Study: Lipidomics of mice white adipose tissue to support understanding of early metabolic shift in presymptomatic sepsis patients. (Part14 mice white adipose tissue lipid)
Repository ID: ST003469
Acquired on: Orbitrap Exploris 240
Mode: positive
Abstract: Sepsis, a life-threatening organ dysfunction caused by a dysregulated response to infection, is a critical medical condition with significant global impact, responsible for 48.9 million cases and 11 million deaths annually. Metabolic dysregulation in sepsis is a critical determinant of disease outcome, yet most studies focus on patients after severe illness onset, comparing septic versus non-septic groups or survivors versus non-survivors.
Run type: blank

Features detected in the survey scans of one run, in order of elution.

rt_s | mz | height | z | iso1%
1244 | 491.309 | 5.5e4 | - | -
1244 | 743.546 | 1.2e5 | - | -
1244 | 772.569 | 1.0e5 | - | -
1244 | 801.588 | 8.0e4 | - | -
1244 | 768.566 | 7.9e4 | - | -
1244 | 965.714 | 7.4e4 | - | -
1244 | 1076.765 | 6.5e4 | - | -
1244 | 410.856 | 5.9e4 | - | -
1244 | 631.193 | 5.9e4 | - | -
1244 | 541.451 | 5.4e4 | - | -
1244 | 793.580 | 5.4e4 | - | -
1244 | 406.389 | 5.0e4 | - | -
1245 | 908.552 | 1.2e5 | - | -
1245 | 604.790 | 7.6e4 | - | -
1245 | 1042.771 | 7.3e4 | - | -
1245 | 1129.832 | 5.5e4 | - | -
1245 | 804.087 | 5.5e4 | - | -
1245 | 981.597 | 5.4e4 | - | -
1245 | 934.682 | 5.1e4 | - | -
1245 | 675.508 | 5.1e4 | - | -
1246 | 825.604 | 8.6e4 | - | -
1246 | 784.573 | 6.1e4 | - | -
1246 | 724.539 | 7.5e4 | - | -
1247 | 797.929 | 8.7e4 | - | -
1247 | 673.414 | 5.7e4 | - | -
1247 | 742.674 | 5.4e4 | - | -
1247 | 997.608 | 5.2e4 | - | -
1248 | 821.604 | 1.2e5 | - | -
1248 | 786.577 | 8.3e4 | - | -
1248 | 480.426 | 8.2e4 | - | -
1248 | 686.203 | 6.8e4 | - | -
1248 | 711.398 | 6.6e4 | - | -
1248 | 672.526 | 6.5e4 | - | -
1248 | 663.167 | 6.3e4 | - | -
1248 | 537.535 | 5.6e4 | - | -
1248 | 551.345 | 5.5e4 | - | -
1248 | 692.837 | 5.3e4 | - | -
1248 | 745.548 | 1.3e5 | - | -
1248 | 695.521 | 7.5e4 | - | -
1248 | 573.441 | 6.6e4 | - | -
1248 | 769.563 | 6.4e4 | - | -
1248 | 623.804 | 5.8e4 | - | -
1248 | 909.555 | 5.6e4 | - | -
1249 | 760.548 | 7.9e4 | - | -
1249 | 643.151 | 7.7e4 | - | -
1249 | 682.515 | 7.2e4 | - | -
1249 | 469.296 | 6.5e4 | - | -
1249 | 628.464 | 6.5e4 | - | -
1249 | 934.028 | 6.4e4 | - | -
1249 | 792.574 | 5.9e4 | - | -
1250 | 803.590 | 8.2e4 | - | -
1250 | 818.593 | 7.4e4 | - | -
1250 | 732.447 | 6.3e4 | - | -
1250 | 836.216 | 6.0e4 | - | -
1250 | 703.509 | 5.9e4 | - | -
1250 | 439.382 | 5.9e4 | - | -
1250 | 991.734 | 5.7e4 | - | -
1250 | 613.164 | 5.2e4 | - | -
1250 | 776.473 | 8.0e4 | - | -
1250 | 796.583 | 7.6e4 | - | -
1250 | 875.985 | 7.3e4 | - | -
1250 | 718.530 | 7.1e4 | - | -
1250 | 279.159 | 7.0e4 | - | -
1251 | 687.507 | 1.0e5 | - | -
1251 | 836.622 | 8.1e4 | - | -
1251 | 840.624 | 7.7e4 | - | -
1251 | 767.562 | 7.5e4 | - | -
1251 | 759.673 | 7.2e4 | - | -
1251 | 952.705 | 5.3e4 | - | -
1251 | 492.405 | 5.1e4 | - | -
1252 | 779.577 | 6.6e4 | - | -
1252 | 895.334 | 5.6e4 | - | -
1252 | 601.374 | 5.4e4 | - | -
1252 | 665.461 | 5.1e4 | - | -
1252 | 259.916 | 5.1e4 | - | -
1252 | 730.534 | 1.0e5 | - | -
1252 | 978.761 | 6.3e4 | - | -
1252 | 1041.634 | 5.3e4 | - | -
1252 | 855.971 | 5.3e4 | - | -
1252 | 284.910 | 5.2e4 | - | -
1253 | 811.604 | 1.0e5 | - | -
1253 | 778.583 | 9.5e4 | - | -
1253 | 914.346 | 6.5e4 | - | -
1253 | 534.284 | 5.3e4 | - | -
1254 | 549.918 | 6.8e4 | - | -
1254 | 464.431 | 6.6e4 | - | -
1254 | 402.358 | 5.8e4 | - | -
1254 | 559.425 | 5.6e4 | - | -
1254 | 875.652 | 9.0e4 | - | -
1254 | 220.003 | 7.6e4 | - | -
1254 | 749.549 | 7.0e4 | - | -
1254 | 815.597 | 6.9e4 | - | -
1254 | 701.859 | 6.8e4 | - | -
1254 | 1101.314 | 6.5e4 | - | -
1254 | 365.105 | 6.5e4 | - | -
1254 | 719.535 | 5.9e4 | - | -
1254 | 1071.793 | 5.5e4 | - | -
1254 | 571.430 | 5.5e4 | - | -
1254 | 584.438 | 5.1e4 | - | -
1254 | 865.529 | 5.1e4 | - | -
1254 | 1130.333 | 5.0e4 | - | -
1255 | 832.505 | 1.1e5 | - | -
1255 | 232.897 | 8.6e4 | - | -
1255 | 894.999 | 8.2e4 | - | -
1255 | 914.681 | 6.4e4 | - | -
1255 | 624.236 | 5.7e4 | - | -
1255 | 768.563 | 5.4e4 | - | -
1255 | 639.660 | 5.3e4 | - | -
1256 | 379.917 | 6.4e4 | - | -
1256 | 491.309 | 6.2e4 | - | -
1256 | 410.856 | 5.1e4 | - | -
1256 | 631.393 | 5.1e4 | 2 | 100
1256 | 609.381 | 9.4e4 | 2 | 48
1256 | 653.408 | 6.3e4 | - | -
1256 | 861.632 | 5.1e4 | - | -
1257 | 277.910 | 1.3e5 | - | -
1257 | 1024.621 | 7.4e4 | - | -
1257 | 612.375 | 7.2e4 | - | -
1257 | 701.410 | 5.8e4 | - | -
1257 | 568.348 | 5.1e4 | - | -
1258 | 345.898 | 1.1e5 | - | -
1258 | 565.855 | 8.2e4 | - | -
1258 | 584.359 | 5.4e4 | - | -
1258 | 261.131 | 1.4e5 | - | -
1258 | 218.920 | 1.3e5 | - | -
1258 | 721.507 | 5.4e4 | - | -
1258 | 406.389 | 4.9e4 | - | -
1259 | 352.898 | 9.9e4 | - | -
1259 | 569.434 | 9.3e4 | - | -
1259 | 431.932 | 7.6e4 | - | -
1259 | 557.348 | 6.9e4 | - | -
1259 | 413.885 | 5.9e4 | - | -
1259 | 481.872 | 5.5e4 | - | -
1259 | 298.347 | 5.4e4 | - | -
1259 | 332.331 | 2.0e5 | 1 | 24
1259 | 284.331 | 1.6e5 | - | -
1259 | 420.885 | 1.5e5 | - | -
1259 | 220.039 | 1.1e5 | - | -
1259 | 488.873 | 1.1e5 | - | -
1259 | 312.363 | 9.7e4 | - | -
1259 | 556.860 | 9.4e4 | - | -
1259 | 692.835 | 7.5e4 | - | -
1259 | 645.401 | 7.1e4 | - | -
1259 | 404.389 | 6.2e4 | - | -
1259 | 445.984 | 5.4e4 | - | -
1259 | 398.891 | 5.4e4 | - | -
1259 | 534.865 | 5.1e4 | - | -
1259 | 262.916 | 5.1e4 | - | -
1259 | 696.438 | 5.0e4 | - | -
1260 | 310.009 | 1.7e5 | - | -
1260 | 281.905 | 1.3e5 | - | -
1260 | 256.300 | 1.1e5 | - | -
1260 | 305.157 | 9.0e4 | - | -
1260 | 624.848 | 8.7e4 | - | -
1260 | 340.394 | 8.4e4 | - | -
1260 | 369.429 | 8.3e4 | - | -
1260 | 689.829 | 6.9e4 | - | -
1260 | 417.880 | 6.6e4 | - | -
1260 | 363.944 | 6.6e4 | - | -
1260 | 535.335 | 6.2e4 | - | -
1260 | 201.008 | 5.7e4 | - | -
1260 | 670.841 | 4.9e4 | - | -
1261 | 993.952 | 2.2e5 | 1 | 77
1261 | 279.179 | 2.0e5 | - | -
1261 | 378.901 | 1.2e5 | - | -
1261 | 273.167 | 1.2e5 | - | -
1261 | 553.855 | 1.1e5 | - | -
1261 | 349.018 | 8.1e4 | - | -
1261 | 602.852 | 5.6e4 | - | -
1261 | 395.411 | 2.0e5 | 1 | 23
1261 | 544.894 | 1.9e5 | - | -
1261 | 446.888 | 1.8e5 | - | -
1261 | 612.882 | 1.8e5 | - | -
1261 | 340.932 | 1.7e5 | 1 | 17
1261 | 476.907 | 1.7e5 | - | -
1261 | 696.846 | 1.7e5 | - | -
1261 | 257.197 | 1.6e5 | - | -
1261 | 346.009 | 1.6e5 | - | -
1261 | 680.869 | 1.4e5 | - | -
1261 | 770.851 | 1.4e5 | - | -
1261 | 204.957 | 1.0e5 | - | -
1261 | 621.842 | 1.0e5 | - | -
1261 | 748.856 | 9.9e4 | - | -
1261 | 508.858 | 9.8e4 | - | -
1261 | 514.875 | 9.4e4 | - | -
1261 | 816.844 | 9.2e4 | - | -
1261 | 582.863 | 9.1e4 | - | -
1261 | 650.850 | 8.4e4 | - | -
1261 | 546.172 | 7.3e4 | - | -
1261 | 718.837 | 7.0e4 | - | -
1261 | 884.831 | 6.8e4 | - | -
1261 | 906.827 | 6.6e4 | - | -
1261 | 576.845 | 6.3e4 | - | -
1261 | 760.823 | 6.1e4 | - | -
1261 | 786.825 | 5.5e4 | - | -
1261 | 414.869 | 5.5e4 | - | -
1261 | 367.991 | 5.4e4 | - | -
1262 | 560.871 | 2.1e5 | - | -
1262 | 304.895 | 2.0e5 | - | -
1262 | 628.859 | 1.8e5 | - | -
1262 | 356.909 | 1.5e5 | - | -
1262 | 764.834 | 1.4e5 | - | -
1262 | 440.870 | 1.1e5 | - | -
1262 | 832.820 | 1.1e5 | - | -
1262 | 838.840 | 9.2e4 | - | -
1262 | 900.808 | 9.1e4 | - | -
1262 | 644.832 | 6.8e4 | - | -
1262 | 368.883 | 6.5e4 | - | -
1262 | 742.839 | 6.3e4 | - | -
1262 | 974.813 | 5.9e4 | - | -
1262 | 780.807 | 5.8e4 | - | -
1262 | 890.779 | 5.7e4 | - | -
1262 | 810.827 | 5.6e4 | - | -
1262 | 712.819 | 5.4e4 | - | -
1262 | 878.813 | 5.1e4 | - | -
1262 | 826.804 | 5.1e4 | - | -
1263 | 402.902 | 1.1e5 | - | -
1263 | 606.865 | 8.1e4 | - | -
1263 | 300.895 | 7.8e4 | - | -
1263 | 215.125 | 7.1e4 | - | -
1263 | 674.852 | 6.3e4 | - | -
1263 | 618.832 | 6.1e4 | - | -
1263 | 690.828 | 5.9e4 | - | -
1263 | 894.790 | 5.3e4 | - | -
1263 | 470.890 | 9.4e4 | - | -
1263 | 622.842 | 7.7e4 | - | -
1263 | 538.877 | 6.9e4 | - | -
1263 | 758.816 | 6.0e4 | - | -
1263 | 572.846 | 5.6e4 | - | -
1264 | 258.116 | 5.1e4 | - | -
1265 | 232.908 | 6.9e4 | - | -
1267 | 362.866 | 7.8e4 | - | -
1269 | 294.878 | 8.8e4 | - | -
1269 | 554.854 | 8.1e4 | - | -
1269 | 486.867 | 1.2e5 | - | -
1269 | 334.915 | 1.1e5 | 1 | 21
1271 | 425.915 | 8.0e4 | - | -
1271 | 379.014 | 8.6e4 | - | -
1272 | 616.824 | 5.2e4 | - | -
1273 | 266.927 | 7.7e4 | - | -
1273 | 464.873 | 7.4e4 | - | -
1274 | 418.880 | 1.5e5 | - | -
1274 | 548.838 | 8.0e4 | - | -
1279 | 396.885 | 6.0e4 | - | -
1283 | 610.808 | 6.1e4 | - | -
1291 | 379.014 | 1.6e5 | - | -
1291 | 415.212 | 1.2e5 | - | -
1293 | 488.301 | 8.7e4 | - | -
